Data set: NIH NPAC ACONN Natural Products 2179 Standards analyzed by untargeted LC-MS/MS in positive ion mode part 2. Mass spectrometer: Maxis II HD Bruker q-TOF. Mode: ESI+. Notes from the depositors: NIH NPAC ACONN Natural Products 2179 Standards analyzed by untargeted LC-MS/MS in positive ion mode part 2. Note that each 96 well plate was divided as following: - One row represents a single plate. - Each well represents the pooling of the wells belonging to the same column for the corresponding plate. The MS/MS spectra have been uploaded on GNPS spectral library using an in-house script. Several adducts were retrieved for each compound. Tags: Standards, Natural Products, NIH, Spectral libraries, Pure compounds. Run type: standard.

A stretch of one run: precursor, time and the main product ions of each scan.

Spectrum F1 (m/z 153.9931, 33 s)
strong (>30%): 78.9976 97.0077
medium (5-30%): 72.9359 78.9566 79.0211 90.9467 90.9773 92.9978 100.9402 104.9077 118.9862 120.9411 123.9939 134.9203 140.9773 141.0168 142.9723 145.9639

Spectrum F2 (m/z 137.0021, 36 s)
strong (>30%): 77.9879 86.9932 95.0087 95.9988 104.0150
medium (5-30%): 76.9996 80.8895 86.0029 86.0863 87.9786 88.9682 97.0064 105.0099 116.0059 116.9954 118.9920
weak (<5%): 85.9818 107.0002

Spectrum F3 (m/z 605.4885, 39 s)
strong (>30%): 152.9488 170.9583 545.4926
medium (5-30%): 123.9926 150.9509 153.9460 155.9344 168.9607 172.9570 175.9913 188.9680 259.9406 527.4764 536.4799 545.9886 546.4817 566.4929 575.4940

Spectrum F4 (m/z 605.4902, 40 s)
strong (>30%): 152.9471 170.9590 545.4885
medium (5-30%): 95.0095 150.9478 155.9358 168.9633 188.9663 250.8952 321.9322 489.4765 536.4865 544.9990 545.9874 546.4876 565.9764 566.9584 575.4869

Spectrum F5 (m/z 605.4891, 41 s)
strong (>30%): 152.9465 170.9576 545.4886
medium (5-30%): 137.9220 150.9525 155.9346 188.9677 247.9279 321.9316 489.4844 545.9826 546.4902 575.4879
weak (<5%): 90.9483 123.9930 171.9548 232.9199 566.4864

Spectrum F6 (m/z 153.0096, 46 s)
strong (>30%): 78.9975 97.0080 109.0115 123.0066 140.9816
medium (5-30%): 79.0187 87.9041 101.0145 104.9558 104.9951 106.9729 108.9905 110.0202 118.0147 122.9682 125.0057 141.0165 141.9836

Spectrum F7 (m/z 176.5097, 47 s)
strong (>30%): 95.0089 104.0142
medium (5-30%): 86.0031 86.9949 96.0018 116.0058 125.0105 146.0081
weak (<5%): 76.9981 77.9878 107.0014 117.9995 137.0031

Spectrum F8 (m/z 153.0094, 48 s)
strong (>30%): 78.9964 79.0204 97.0065 104.9938 109.0121 110.0199 118.0172 140.9815
medium (5-30%): 90.9825 101.0147 105.9681 108.9910 123.0083 132.0144 141.0171 141.9857 142.0210 143.0033

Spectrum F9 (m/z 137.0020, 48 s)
strong (>30%): 77.9870 86.9923 95.0087 95.9986 104.0144
medium (5-30%): 74.0121 78.9779 86.0031 97.9961 102.9515 108.0130 109.9883 116.0066 120.9645 125.0032
weak (<5%): 90.9484

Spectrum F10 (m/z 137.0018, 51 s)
strong (>30%): 86.0031 86.9934 95.0084 95.9957 104.0141
medium (5-30%): 70.9797 76.9254 77.9879 86.9708 87.9914 90.9438 93.8740 97.0004 100.9895 106.9997 109.9869 116.0059 120.1109

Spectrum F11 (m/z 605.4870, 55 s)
strong (>30%): 152.9474 170.9575 545.4866
medium (5-30%): 123.9912 137.9237 139.9166 150.9522 155.9343 175.9890 188.9692 321.9249 489.4847 536.4893 545.9921 546.4724 565.9688 566.4870 575.4854

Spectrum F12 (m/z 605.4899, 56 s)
strong (>30%): 152.9488 170.9570 545.4917
medium (5-30%): 137.9220 139.9201 153.9448 155.9357 168.9628 171.9570 172.9547 188.9664 247.9427 319.9309 321.9234 454.9396 545.9913 565.9601 575.4885

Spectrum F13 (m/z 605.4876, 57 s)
strong (>30%): 152.9476 170.9575 545.4883
medium (5-30%): 137.9207 155.9341 188.9707 247.9269 319.9291 321.9369 342.9220 536.4802 544.4905 545.9861 546.4998 565.9798 566.4861 566.9470 575.4892

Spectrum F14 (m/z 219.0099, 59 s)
strong (>30%): 143.9852 159.0066
medium (5-30%): 122.9848 134.9516 136.9389 140.9948 141.1613 143.9312 145.9771 152.9643 157.0150 168.9674 200.9979 219.0113
weak (<5%): 96.0215 97.0083 150.9897 157.9777

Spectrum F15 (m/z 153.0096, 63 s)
strong (>30%): 78.9970 97.0080 141.0136
medium (5-30%): 88.9920 90.9489 90.9787 101.0133 104.9602 104.9961 109.0119 110.0188 118.0151 120.9923 122.9664 123.0073 140.9793 141.9891 150.9638

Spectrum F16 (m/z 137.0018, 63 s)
strong (>30%): 86.9931 95.0089 95.9993 104.0145 116.0053
medium (5-30%): 70.9831 76.9434 77.9880 80.0054 86.0043 87.9992 99.0028 99.0477
weak (<5%): 79.0174 87.9276 90.9472 95.1092 106.9954

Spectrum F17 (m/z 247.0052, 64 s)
strong (>30%): 143.0122 153.8940 159.0059 168.9911 171.9054 186.9288 187.0021
medium (5-30%): 90.9027 99.0041 108.9123 125.0013 125.9750 140.9960 143.9826 168.9176 171.9730 189.9174 204.9385

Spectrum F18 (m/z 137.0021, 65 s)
strong (>30%): 86.0034 86.9932 95.0095 95.9975 104.0140
medium (5-30%): 77.0388 77.9878 86.0828 86.9152 87.9979 97.0064 100.9385 102.9518 107.0008 107.9949 116.0065 120.9566 125.0082

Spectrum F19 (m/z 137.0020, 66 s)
strong (>30%): 77.9879 86.0053 86.9924 95.0086 95.9977 104.0164
medium (5-30%): 76.9984 78.0118 85.9898 88.9917 90.9470 91.9771 94.9843 95.9207 102.9541 116.0065 116.9988 125.0090

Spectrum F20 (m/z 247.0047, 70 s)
strong (>30%): 143.0108 153.8951 159.0080 168.9890 171.9060 186.9279 187.0022
medium (5-30%): 90.9025 99.0033 109.9799 116.0109 125.0016 125.9722 140.9967 143.9847 168.9182 189.9162 204.9433

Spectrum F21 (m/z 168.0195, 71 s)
strong (>30%): 100.0019 101.9983 108.0171 109.0049 110.0127 111.0036 138.0181
medium (5-30%): 90.9510 92.9935 96.0235 98.9811 101.0015 102.9697 103.0029 120.9792 134.9559 138.9923 140.9921

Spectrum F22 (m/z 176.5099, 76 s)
strong (>30%): 95.0094 104.0138 116.0059
medium (5-30%): 76.9982 77.9880 86.0029 86.9914 96.0023 125.0116 146.0081
weak (<5%): 105.0107 107.0000 118.0019

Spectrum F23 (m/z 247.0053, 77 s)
strong (>30%): 143.0117 143.9841 159.0087 168.9902 186.9288 187.0036
medium (5-30%): 90.9019 108.9138 125.0013 140.9977 153.8941 157.0110 168.9182 171.9042 173.9043 189.9151 204.9355
weak (<5%): 125.9716

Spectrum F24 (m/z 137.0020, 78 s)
strong (>30%): 86.9923 95.0097 95.9991 104.0156
medium (5-30%): 76.9980 77.9886 79.0197 81.9963 86.0021 97.0072 116.0072
weak (<5%): 77.9757 85.9750 87.9973 99.0045 107.9544 109.9869 118.9470

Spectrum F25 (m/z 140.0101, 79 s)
strong (>30%): 78.9944 80.9932 88.9926 97.0070 99.0045 124.9656
medium (5-30%): 95.0094 96.9862 98.9528 98.9785 103.9935 104.9535 107.0081 119.0083 122.9859 125.9737 127.9473 134.9767

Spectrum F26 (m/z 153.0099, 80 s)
strong (>30%): 97.0080
medium (5-30%): 78.9960 109.0108 110.0190 118.0182 123.0089 139.0003 140.9786 141.0156 141.9853
weak (<5%): 75.9710 79.0208 79.0490 90.9817 101.0152 104.9590 135.9400 143.9695

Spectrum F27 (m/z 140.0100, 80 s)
strong (>30%): 97.0072 99.0028
medium (5-30%): 78.9969 79.9910 82.0091 88.9917 92.9741 106.9903 108.9929 110.9866 119.0133 122.9891 124.9656 125.0029

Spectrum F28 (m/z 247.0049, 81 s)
strong (>30%): 143.0112 159.0069 171.9058 186.9261 187.0024
medium (5-30%): 90.9025 97.0082 99.0068 125.0012 140.9973 143.9819 153.8946 168.9198 168.9932 189.9149 204.9404
weak (<5%): 108.9132 186.7737

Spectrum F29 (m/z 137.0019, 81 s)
strong (>30%): 77.9872 86.0038 86.9927 95.0085 95.9986 104.0152
medium (5-30%): 76.9973 78.9950 80.0041 87.9069 87.9964 90.9473 97.0043 99.0061 104.9930 116.0052
weak (<5%): 113.0197 123.9900

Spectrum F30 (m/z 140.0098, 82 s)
strong (>30%): 78.9962 97.0074 99.0027
medium (5-30%): 80.9802 88.9631 104.9634 106.9502 110.0092 115.0114 116.9660 119.0160 122.9765 123.0058 124.9645

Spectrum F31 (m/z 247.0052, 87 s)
strong (>30%): 143.0123 159.0078 171.9041 186.9278 187.0020
medium (5-30%): 90.9032 97.0090 125.0030 125.9710 140.9964 143.9831 153.8907 157.0121 168.9175 168.9915 189.9155 204.9367
weak (<5%): 123.0033

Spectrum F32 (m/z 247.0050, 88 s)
strong (>30%): 140.9963 143.0104 143.9841 159.0072 171.9073 186.9292 187.0022
medium (5-30%): 90.9047 125.0021 127.9895 153.8945 157.0143 168.9189 168.9907 171.9872 189.9142 204.9392
weak (<5%): 125.9717

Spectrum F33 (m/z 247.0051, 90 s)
strong (>30%): 143.0092 159.0068 168.9909 171.9045 186.9296 187.0043
medium (5-30%): 108.9184 125.0011 126.9212 140.9980 143.9843 153.8919 168.9170 180.9925 188.9201
weak (<5%): 123.0593 161.0279 174.1019

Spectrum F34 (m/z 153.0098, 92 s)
strong (>30%): 78.9969 97.0065 104.9953 110.0182 140.9811 141.0131
medium (5-30%): 79.0211 101.0122 105.9676 106.9761 114.0054 118.0164 120.9550 122.9652 123.0079 132.0117 139.0009 141.9876

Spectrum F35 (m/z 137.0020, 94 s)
strong (>30%): 86.0029 86.9932 95.0086 95.9983
medium (5-30%): 72.9225 76.9981 77.9863 86.8855 86.9723 87.9946 97.0035 101.9922 104.0138
weak (<5%): 88.9913 100.9398 105.0170 108.0163 109.9900

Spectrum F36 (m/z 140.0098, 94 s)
strong (>30%): 97.0078 99.0010 110.0084 124.9856
medium (5-30%): 78.9937 80.9934 88.9912 118.9909 119.0144 125.9698 131.9950

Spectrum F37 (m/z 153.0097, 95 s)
strong (>30%): 78.9959 97.0078 101.0138
medium (5-30%): 72.9333 88.9916 104.9951 108.9583 108.9900 109.0131 110.0217 115.0167 122.9691 123.0118 126.9974 132.9610 140.9791 141.0164 141.9862

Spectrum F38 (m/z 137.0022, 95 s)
strong (>30%): 86.0009 86.9924 95.0093 95.9986 104.0150 116.0080
medium (5-30%): 77.9882 79.0207 96.0361 97.0017 100.9742 102.9551 105.0009 111.0031 116.9951 125.0121
weak (<5%): 76.9996 78.9926

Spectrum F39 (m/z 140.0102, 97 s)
strong (>30%): 97.0070 99.0025 117.0004
medium (5-30%): 78.9576 78.9961 80.0473 88.9457 92.9859 101.0661 108.9697 110.0023 110.9918 115.0220 119.0088 124.9666 129.9673

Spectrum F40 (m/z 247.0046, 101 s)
strong (>30%): 143.0120 153.8934 159.0078 168.9180 171.9052 186.9285 187.0026
medium (5-30%): 90.9025 97.0063 109.9836 118.9976 125.0019 125.9777 126.9246 140.9954 143.9838 168.9929 189.9138

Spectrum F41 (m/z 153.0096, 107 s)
strong (>30%): 97.0071 140.9811
medium (5-30%): 78.9972 101.0140 104.9959 108.9905 109.0113 110.0191 122.9693 123.0036 132.0146 137.0231 141.0153 141.9881
weak (<5%): 120.9491 120.9942 123.0934 138.9931

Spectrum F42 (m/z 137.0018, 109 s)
strong (>30%): 86.0025 86.9925 95.0094 95.9985 104.0144
medium (5-30%): 74.0106 76.9975 77.9879 81.9913 86.9464 87.9972 97.0038 105.0156 106.9875 108.9972 109.9902 116.0059 118.9962

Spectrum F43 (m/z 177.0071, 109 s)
strong (>30%): 95.0086 96.0060 104.0143
medium (5-30%): 76.9980 77.9887 86.0037 86.9946 87.9975 91.0536 97.0037 105.0127 108.9932 116.0058 117.0050 118.0001 125.0097 126.0078 147.0028

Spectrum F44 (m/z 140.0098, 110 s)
strong (>30%): 78.9957 97.0073 99.0030
medium (5-30%): 80.9915 88.9933 90.9867 96.1310 101.9936 108.9720 108.9990 109.9610 110.0104 117.0166 118.9831 124.9651 125.0006 125.9693 132.9630

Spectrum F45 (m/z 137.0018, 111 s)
strong (>30%): 86.0028 86.9925 95.0090 95.9983 104.0135
medium (5-30%): 76.9969 77.9869 87.9937 88.9915 105.0044 116.0074 117.0005 125.0120
weak (<5%): 87.9701 94.9817 97.0057 107.0003 113.0206

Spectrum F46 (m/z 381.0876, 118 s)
strong (>30%): 98.9764 165.0548 222.0468 227.0233 245.0337 281.0332 299.0436 323.0439 341.0535
medium (5-30%): 79.0197 116.9847 151.0414 162.9928 177.0078 194.9988 239.0267 267.0177 317.0560

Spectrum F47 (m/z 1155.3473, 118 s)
strong (>30%): 265.0683 427.1226 589.1774
medium (5-30%): 165.0556 203.0521 233.0408 247.0562 428.1261 590.1823
weak (<5%): 151.0390 266.0718 429.0936

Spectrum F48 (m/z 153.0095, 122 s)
strong (>30%): 97.0080
medium (5-30%): 74.9319 76.9628 78.9971 79.0201 88.9935 101.0130 104.9956 109.0097 110.0198 115.0185 122.9682 123.0097 132.0132 140.0077 140.9803 141.0140 141.9842

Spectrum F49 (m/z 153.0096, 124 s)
strong (>30%): 97.0079 141.0163
medium (5-30%): 74.9313 75.9641 78.9973 90.9838 101.0164 104.9956 108.9930 109.0107 110.0181 118.0153 120.9882 122.9668 123.0092 125.9586 140.9780 141.9858

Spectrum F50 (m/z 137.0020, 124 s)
strong (>30%): 86.9938 95.0084 95.9999 104.0137
medium (5-30%): 76.9979 77.9888 86.0017 87.9283 116.0068
weak (<5%): 97.0002 102.9511

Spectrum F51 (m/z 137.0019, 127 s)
strong (>30%): 86.9924 95.0095 95.9991 104.0144
medium (5-30%): 77.9889 86.0025 95.0645 97.0048 116.0076 125.0089
weak (<5%): 76.9992 87.1181 88.0022 92.0237 99.0218 107.9905 112.0607 126.0108

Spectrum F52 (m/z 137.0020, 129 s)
strong (>30%): 77.9881 86.9918 95.0091 95.9978 104.0141
medium (5-30%): 69.9855 78.9909 79.1048 80.0100 86.0036 87.9280 87.9434 87.9875 97.0005 98.9881 107.0027 116.0057 125.0103

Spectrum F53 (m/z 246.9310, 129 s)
strong (>30%): 143.0107 143.9832 153.8960 159.0059 168.9170 171.9044 186.9280 187.0027
medium (5-30%): 90.9017 108.9129 125.0011 125.9789 140.9939 168.9896 189.9164 204.9415
weak (<5%): 97.0101 186.9003

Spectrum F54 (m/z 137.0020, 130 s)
strong (>30%): 86.9926 95.0083 95.9985 104.0150 116.0060
medium (5-30%): 76.9959 77.9880 86.0043 92.9320 95.1016 97.0047 99.0057 125.0101
weak (<5%): 88.0048 105.0032 115.9789 118.9473 134.9762

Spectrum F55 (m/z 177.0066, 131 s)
strong (>30%): 95.0087 104.0146
medium (5-30%): 86.0033 86.9959 96.0048 97.0033 105.0127 116.0065 117.0047 118.0028 125.0114 126.0090 146.0091
weak (<5%): 76.9988 107.9941 108.9954 147.0054 174.9860

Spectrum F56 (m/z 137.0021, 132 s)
strong (>30%): 86.9929 95.0088 95.9994
medium (5-30%): 77.9879 86.0029 97.0074 104.0131 105.0117 116.0047
weak (<5%): 79.0107 80.9368 87.9247 89.9238 89.9985 100.9869 107.9895 118.9490 118.9934

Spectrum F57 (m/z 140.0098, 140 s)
strong (>30%): 78.9954 97.0074 99.0040 110.0081 122.9682
medium (5-30%): 80.9920 101.9929 106.9441 108.9741 117.0173 118.0034 118.9952 120.9875 124.9678 125.9697 127.9515 127.9902 131.9940

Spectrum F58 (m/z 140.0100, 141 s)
strong (>30%): 97.0073 99.0045 117.0142 124.9646
medium (5-30%): 78.9959 79.0242 80.9912 88.9946 90.9870 93.9766 105.0020 106.9650 111.0071 119.0110 120.9888 122.9320 124.9971 125.9732

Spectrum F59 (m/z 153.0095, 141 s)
strong (>30%): 78.9958 97.0073 104.9949 109.0114 110.0203
medium (5-30%): 74.9308 90.9779 101.0136 104.9593 106.9733 108.9890 118.0166 122.9666 123.0088 140.9781 141.0178 141.9843 142.9962

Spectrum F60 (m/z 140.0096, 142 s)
strong (>30%): 78.9951 97.0055 99.0012 118.9952 119.0168 124.9642
medium (5-30%): 76.9623 80.0012 80.9912 90.9908 101.9890 104.9592 106.9734 106.9931 108.9716 115.0106 118.0168 123.9827

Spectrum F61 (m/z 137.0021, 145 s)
strong (>30%): 86.9922 95.0089 95.9995 104.0143
medium (5-30%): 77.9875 86.0028 96.9988 116.0075
weak (<5%): 76.9976 102.9477 106.9896 125.0133

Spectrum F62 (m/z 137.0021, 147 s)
strong (>30%): 86.9925 95.0087 95.9991 104.0141
medium (5-30%): 77.9875 86.0043 87.9982 97.0000 102.9523 105.0095 116.0062 125.0108
weak (<5%): 71.0095 76.9911 79.9914 89.8978

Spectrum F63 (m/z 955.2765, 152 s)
strong (>30%): 489.1385
medium (5-30%): 109.0272 179.0324 227.0531 490.1430
weak (<5%): 127.0384 445.1476

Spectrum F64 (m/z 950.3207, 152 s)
strong (>30%): 107.0501 127.0389 187.0608 205.0717 484.1839
medium (5-30%): 97.0292 99.0448 109.0280 110.0324 145.0507 169.0538 177.0556 188.0593 206.0752 235.0846 311.1155 485.1891 624.6221

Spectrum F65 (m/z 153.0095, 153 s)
strong (>30%): 78.9957 97.0085 123.0079 141.0158
medium (5-30%): 79.0227 88.9644 90.9794 99.0130 104.9969 108.9885 109.0115 110.0184 118.0157 120.9630 122.9691 138.9996 140.9790 141.9882

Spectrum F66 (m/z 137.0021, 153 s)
strong (>30%): 86.9908 95.0093 95.9984 104.0148
medium (5-30%): 74.9748 76.9959 77.9872 86.0033 87.9286 87.9989 97.0028 116.0073 117.9980 125.0104
weak (<5%): 86.1118 95.0697 107.0007 108.9972

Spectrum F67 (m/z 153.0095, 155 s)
strong (>30%): 97.0064 140.9805
medium (5-30%): 70.9386 76.9315 79.0196 88.9954 100.0050 101.0140 106.9761 109.0129 109.1273 110.0197 118.0154 122.9684 123.0088 124.9880 141.0179 141.9927

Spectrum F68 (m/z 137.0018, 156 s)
strong (>30%): 86.0032 86.9920 95.0089 95.9986 104.0136
medium (5-30%): 76.9935 77.9871 87.0763 87.9275 91.9899 99.0055 116.0057
weak (<5%): 94.9812 102.9497 107.9893 117.9973 120.9630 125.0085

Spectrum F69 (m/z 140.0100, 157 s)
strong (>30%): 78.9954 97.0056 99.0050 110.0083 124.9629
medium (5-30%): 78.9266 80.9917 88.9933 108.9728 117.0073 122.9868 124.9387 125.9701 130.9771

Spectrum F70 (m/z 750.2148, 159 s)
strong (>30%): 257.0813 458.1265
medium (5-30%): 213.0933 229.0862 239.0721 258.0845 275.0932 287.0594 293.1016 305.0689 312.0755 321.0750 331.0503 349.0603 367.0721 385.0830 623.1467 641.1584

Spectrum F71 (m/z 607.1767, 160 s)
strong (>30%): 315.0847 317.0606
medium (5-30%): 257.0792 258.0792 289.0618 291.0823 316.0762 318.0604 335.0799 471.1354 485.1575 493.1245 509.1149 511.1212 529.1411 547.1623 565.1661 591.1412

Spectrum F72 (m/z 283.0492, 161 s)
strong (>30%): 79.0103 79.0217 134.9798 152.9908 154.0280 161.0603 183.0372 196.0514 205.0330 257.0817 272.0465
medium (5-30%): 107.0150 164.1493 184.0617 211.0690 259.0280 260.0474 276.0393

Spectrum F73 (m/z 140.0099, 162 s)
strong (>30%): 78.9948 97.0082 99.0028
medium (5-30%): 79.9851 81.0227 84.9720 92.9735 94.9728 95.0256 101.0050 109.0016 110.0083 119.0152 122.9702 123.9788 124.9677 126.9645 127.0098

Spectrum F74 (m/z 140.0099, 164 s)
strong (>30%): 78.9956 79.0167 97.0053 99.0035 109.9785 110.0108 117.0122 122.9737 124.9636 125.9742
medium (5-30%): 79.9699 80.0218 80.9921 92.9762 101.9920 113.0010 120.0286 126.9782
